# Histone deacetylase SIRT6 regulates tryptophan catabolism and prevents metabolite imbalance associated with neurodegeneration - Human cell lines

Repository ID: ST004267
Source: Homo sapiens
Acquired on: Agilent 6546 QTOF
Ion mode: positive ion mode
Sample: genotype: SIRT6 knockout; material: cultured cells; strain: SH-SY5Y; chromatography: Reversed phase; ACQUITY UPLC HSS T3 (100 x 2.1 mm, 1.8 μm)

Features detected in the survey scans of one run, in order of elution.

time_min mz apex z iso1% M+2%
9.18 992.347 2.3e4 - - -
9.18 992.701 1.9e4 1 93 -
9.20 988.649 1.1e5 1 23 16
9.20 988.708 9.0e4 1 31 -
9.20 988.590 8.5e4 1 19 -
9.20 258.243 8.4e4 - - -
9.20 988.531 8.4e4 - - -
9.20 988.766 8.0e4 1 46 18
9.20 988.471 6.9e4 - - -
9.20 988.825 6.7e4 1 71 30
9.20 933.778 5.9e4 1 34 -
9.20 988.884 5.8e4 1 97 29
9.20 990.001 5.3e4 - - -
9.20 933.611 5.2e4 - - -
9.20 933.724 4.9e4 1 34 -
9.20 989.942 4.9e4 1 52 40
9.20 933.836 4.6e4 1 44 -
9.20 988.942 4.5e4 - - -
9.20 933.668 4.2e4 2 62 -
9.20 990.060 4.0e4 - - -
9.20 989.002 3.8e4 - - -
9.20 933.948 3.8e4 1 71 -
9.20 990.118 3.8e4 - - -
9.20 269.136 3.3e4 - - -
9.20 935.004 3.3e4 - - -
9.20 990.177 3.3e4 - - -
9.20 988.354 3.0e4 - - -
9.20 934.058 2.8e4 - - -
9.20 933.557 2.8e4 3 176 -
9.20 884.634 2.7e4 - - -
9.20 884.685 2.6e4 - - -
9.20 991.353 2.6e4 1 64 -
9.20 934.114 2.5e4 1 93 -
9.20 884.581 2.5e4 - - -
9.20 884.739 2.5e4 - - -
9.20 988.301 2.4e4 - - -
9.20 991.413 2.4e4 1 82 -
9.20 992.293 2.3e4 - - -
9.20 992.110 2.2e4 1 90 66
9.20 884.792 2.2e4 - - -
9.20 990.296 2.2e4 - - -
9.20 992.175 2.1e4 2 69 -
9.20 989.116 2.0e4 - - -
9.20 992.062 1.9e4 - - -
9.20 992.935 1.9e4 1 89 -
9.20 884.845 1.8e4 - - -
9.22 207.159 6.9e4 - - -
9.22 224.185 4.6e4 - - -
9.22 935.057 2.7e4 1 54 -
9.22 934.890 2.6e4 - - -
9.22 990.235 2.5e4 - - -
9.22 935.168 2.2e4 - - -
9.22 992.533 1.9e4 - - -
9.22 991.478 1.8e4 3 93 -
9.24 286.201 5.4e4 - - -
9.24 968.095 2.0e4 2 76 -
9.24 830.695 1.8e4 - - -
9.33 309.056 1.1e5 - - -
9.33 299.027 1.1e5 - - -
9.33 149.534 1.0e5 - - -
9.33 264.144 3.4e4 - - -
9.35 494.081 1.6e5 - - -
9.35 297.090 1.3e5 - - -
9.35 160.043 5.6e4 - - -
9.37 500.089 8.6e4 - - -
9.37 558.048 3.2e4 - - -
9.39 251.185 1.3e5 - - -
9.39 268.212 1.1e5 - - -
9.39 205.060 6.9e4 - - -
9.41 246.095 8.3e4 - - -
9.43 202.216 6.8e4 - - -
9.47 185.116 1.1e5 - - -
9.47 167.107 4.8e4 - - -
9.47 710.697 2.6e4 - - -
9.52 317.193 1.4e5 - - -
9.54 130.123 7.9e4 - - -
9.62 179.107 7.6e4 - - -
9.62 985.871 2.0e4 - - -
9.64 221.115 2.2e4 - - -
9.64 985.972 2.1e4 - - -
9.66 710.362 2.3e4 - - -
9.68 328.194 2.0e4 - - -
9.68 986.356 1.9e4 - - -
9.70 385.146 5.1e4 - - -
9.70 941.572 1.9e4 - - -
9.77 325.227 7.6e4 - - -
9.79 186.058 4.1e4 - - -
9.81 360.274 9.0e4 - - -
9.81 252.157 6.5e4 - - -
9.83 425.137 7.6e4 - - -
9.87 144.138 1.6e5 - - -
9.91 353.116 1.5e5 - - -
9.93 315.177 1.1e5 - - -
9.93 293.196 1.8e4 - - -
9.95 269.136 2.9e4 - - -
9.97 243.157 2.6e4 - - -
9.97 297.167 2.2e4 - - -
10.00 991.310 1.9e4 2 64 -
10.04 358.259 6.7e4 - - -
10.04 287.183 5.6e4 - - -
10.06 687.215 1.4e5 1 42 -
10.10 326.178 7.5e4 1 24 -
10.10 455.117 7.0e4 2 44 -
10.10 909.227 1.9e4 1 73 -
10.18 207.543 1.0e5 - - -
10.18 216.530 6.3e4 - - -
10.18 466.200 5.6e4 - - -
10.18 456.179 5.2e4 - - -
10.18 220.068 4.5e4 - - -
10.18 228.057 4.1e4 - - -
10.20 379.070 9.9e4 1 22 -
10.20 474.166 5.6e4 - - -
10.20 437.028 2.7e4 - - -
10.20 895.009 1.9e4 - - -
10.25 191.104 8.9e4 - - -
10.25 314.233 4.2e4 - - -
10.27 169.122 2.8e4 - - -
10.27 151.112 2.2e4 - - -
10.29 687.215 6.8e4 1 38 -
10.31 528.179 1.2e5 - - -
10.31 550.161 6.6e4 - - -
10.31 313.162 2.3e4 - - -
10.33 296.147 8.3e4 - - -
10.35 226.180 8.6e4 - - -
10.35 383.251 8.1e4 - - -
10.35 282.146 6.9e4 - - -
10.35 289.248 4.6e4 - - -
10.35 528.237 2.9e4 - - -
10.37 301.198 4.4e4 - - -
10.41 471.183 1.0e5 - - -
10.52 246.152 5.1e4 - - -
10.54 687.214 9.4e4 1 38 -
10.54 190.126 4.6e4 - - -
10.56 285.131 8.1e4 - - -
10.58 251.162 4.4e4 - - -
10.60 200.164 1.1e5 - - -
10.64 173.165 4.3e4 - - -
10.66 395.615 7.7e4 2 38 -
10.69 235.130 5.2e4 1 17 -
10.71 279.039 7.1e4 - - -
10.71 301.198 7.0e4 1 19 -
10.71 257.172 3.9e4 - - -
10.73 277.128 4.2e4 - - -
10.73 322.186 2.6e4 - - -
10.73 279.216 1.9e4 - - -
10.79 191.164 7.3e4 - - -
10.79 386.290 6.0e4 - - -
10.79 268.191 2.4e4 - - -
10.81 544.213 3.0e4 - - -
10.83 457.131 9.3e4 - - -
10.85 158.154 1.2e5 - - -
10.87 237.157 2.3e4 - - -
10.87 215.175 2.0e4 - - -
10.89 258.206 3.7e4 - - -
10.89 280.188 3.5e4 - - -
10.91 342.264 9.3e4 1 30 -
10.91 406.202 4.1e4 1 34 -
10.91 334.295 3.0e4 - - -
10.91 210.185 1.8e4 - - -
10.94 386.290 8.6e4 1 25 -
10.96 643.225 2.7e4 - - -
10.98 343.295 1.2e5 1 25 -
10.98 365.277 3.5e4 - - -
10.98 952.966 2.3e4 - - -
11.02 261.110 4.0e4 - - -
11.02 255.159 2.4e4 - - -
11.02 151.112 2.1e4 - - -
11.04 669.204 3.0e4 - - -
11.04 90.055 2.0e4 - - -
11.06 257.172 3.1e4 - - -
11.06 313.198 2.4e4 - - -
11.12 302.305 4.6e4 - - -
11.12 125.986 3.5e4 - - -
11.14 185.153 6.7e4 - - -
11.14 230.211 2.2e4 - - -
11.14 193.159 2.0e4 - - -
11.14 233.151 2.0e4 - - -
11.17 335.106 5.6e4 1 18 -
11.19 258.279 4.9e4 - - -
11.19 414.332 3.5e4 - - -
11.19 172.170 2.9e4 - - -
11.21 205.143 1.4e5 - - -
11.21 222.170 6.4e4 - - -
11.21 250.201 3.9e4 - - -
11.21 87.044 3.5e4 - - -
11.21 288.253 3.3e4 - - -
11.21 243.099 2.6e4 - - -
11.21 200.237 2.3e4 - - -
11.23 260.168 2.7e4 - - -
11.25 250.178 1.2e5 1 17 -
11.25 158.154 1.1e5 - - -
11.27 388.305 1.2e5 1 29 -
11.27 228.196 1.1e5 1 16 -
11.27 273.253 5.1e4 1 19 -
11.29 339.177 5.0e4 - - -
11.29 110.008 2.0e4 - - -
11.29 184.170 2.0e4 - - -
11.31 239.128 2.3e4 - - -
11.31 260.237 2.1e4 - - -
11.33 340.284 2.3e4 - - -
